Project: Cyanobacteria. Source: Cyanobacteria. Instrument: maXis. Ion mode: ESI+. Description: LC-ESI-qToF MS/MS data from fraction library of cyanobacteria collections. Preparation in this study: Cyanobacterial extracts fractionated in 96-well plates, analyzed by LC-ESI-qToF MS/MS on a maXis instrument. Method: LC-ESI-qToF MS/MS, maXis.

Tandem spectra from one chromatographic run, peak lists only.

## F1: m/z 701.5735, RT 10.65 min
data = [(158.9647, 43), (226.9528, 100), (362.9283, 62), (430.9125, 89), (438.4917, 41), (498.9129, 59), (557.4008, 55), (698.5888, 45), (698.9935, 53), (699.9165, 40)]

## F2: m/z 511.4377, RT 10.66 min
data = [(226.9463, 19), (286.2071, 16), (333.1925, 24), (373.2061, 19), (471.7990, 17), (475.3015, 19), (507.4174, 18), (508.5793, 100), (509.3561, 32), (509.5769, 94)]

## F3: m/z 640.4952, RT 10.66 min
data = [(139.0426, 56), (139.0801, 48), (147.1202, 50), (226.9490, 54), (228.0221, 83), (313.2328, 51), (607.8590, 51), (629.4545, 70), (637.9709, 64), (638.4788, 100)]

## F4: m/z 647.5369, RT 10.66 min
data = [(142.0609, 15), (226.9528, 22), (303.1931, 16), (452.2443, 15), (485.2661, 15), (523.6094, 15), (582.9037, 20), (644.4679, 21), (644.9425, 18), (645.4895, 100)]

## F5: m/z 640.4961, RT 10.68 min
data = [(211.1323, 72), (228.0339, 74), (272.1999, 85), (301.2175, 87), (359.2122, 84), (385.3075, 81), (611.4450, 87), (637.5603, 93), (637.9316, 75), (638.5037, 100)]

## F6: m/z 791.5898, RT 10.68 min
data = [(226.9482, 78), (497.3100, 100), (498.3149, 70), (535.2943, 46), (666.4368, 35), (755.0088, 36), (788.6341, 53), (789.4589, 41), (789.5109, 53), (789.5704, 78)]

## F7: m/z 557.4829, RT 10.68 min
data = [(142.9408, 83), (226.9464, 35), (230.0003, 34), (330.2167, 33), (431.0685, 28), (442.3060, 28), (551.3787, 29), (554.3680, 31), (555.3048, 96), (555.4126, 100)]

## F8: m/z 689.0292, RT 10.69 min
data = [(375.2189, 34), (555.3106, 39), (556.3115, 44), (685.4456, 43), (685.5303, 46), (685.9809, 40), (686.4447, 48), (686.4999, 100), (686.5584, 51), (687.4930, 95)]

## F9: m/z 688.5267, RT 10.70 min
data = [(329.2285, 68), (410.2152, 88), (430.9113, 75), (484.4986, 67), (486.7744, 67), (624.4988, 80), (668.4539, 73), (685.9874, 69), (686.4479, 68), (686.5567, 100)]

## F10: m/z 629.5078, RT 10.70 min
data = [(195.0092, 36), (229.1440, 33), (243.1724, 37), (445.3807, 33), (508.3045, 32), (547.3534, 32), (598.3972, 38), (611.4792, 33), (627.4351, 44), (627.5257, 100)]

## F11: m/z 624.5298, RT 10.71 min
data = [(214.1442, 54), (214.9836, 50), (219.1289, 54), (341.3484, 55), (352.9021, 59), (420.8862, 91), (555.3071, 55), (621.8958, 53), (622.4327, 100), (622.5031, 78)]

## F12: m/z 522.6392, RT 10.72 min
data = [(142.9404, 47), (184.8895, 100), (270.3178, 70), (320.8573, 64), (386.8594, 54), (388.8474, 67), (451.3721, 50), (490.3280, 50), (520.4825, 63), (520.5807, 93)]
